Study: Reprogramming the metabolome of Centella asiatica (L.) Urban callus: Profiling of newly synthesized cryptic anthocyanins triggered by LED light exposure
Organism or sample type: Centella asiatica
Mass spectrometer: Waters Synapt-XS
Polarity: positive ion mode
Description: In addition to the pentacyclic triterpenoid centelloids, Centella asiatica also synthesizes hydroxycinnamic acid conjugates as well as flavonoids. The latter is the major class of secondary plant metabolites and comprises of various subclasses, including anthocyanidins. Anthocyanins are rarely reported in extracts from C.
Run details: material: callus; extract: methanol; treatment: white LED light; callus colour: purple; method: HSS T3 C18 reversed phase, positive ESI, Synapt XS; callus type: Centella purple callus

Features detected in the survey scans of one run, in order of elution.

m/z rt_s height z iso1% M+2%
700.497 848 2.6e2 - - -
435.399 848 2.3e2 - - -
342.127 848 4.0e2 - - -
700.482 848 2.5e2 - - -
281.272 848 2.6e2 - - -
283.287 849 3.0e2 - - -
576.556 849 3.3e2 - - -
187.141 850 4.1e2 - - -
788.553 850 2.6e2 1 33 -
207.148 850 1.8e2 - - -
224.145 850 2.4e2 - - -
242.306 850 2.6e2 - - -
335.243 850 1.8e2 - - -
332.308 851 5.4e2 1 24 -
498.411 851 1.9e2 1 37 -
206.158 851 2.1e2 - - -
207.143 851 2.2e2 - - -
170.111 852 3.0e2 - - -
230.161 852 3.0e2 - - -
280.120 852 2.0e2 - - -
704.590 852 1.9e2 - - -
158.168 852 1.8e2 - - -
194.139 852 1.8e2 - - -
599.556 852 1.8e2 - - -
229.161 852 3.7e2 - - -
224.149 853 3.0e2 - - -
709.529 853 2.9e2 - - -
242.304 853 2.7e2 - - -
351.241 853 1.8e2 - - -
354.315 853 5.2e2 - - -
229.163 853 3.0e2 - - -
199.197 853 2.5e2 - - -
281.267 853 2.1e2 - - -
351.247 853 1.9e2 - - -
333.235 854 2.2e2 - - -
194.133 854 2.7e2 - - -
248.194 854 3.7e2 - - -
267.297 854 1.9e2 - - -
455.301 854 4.5e2 - - -
701.441 854 2.7e2 - - -
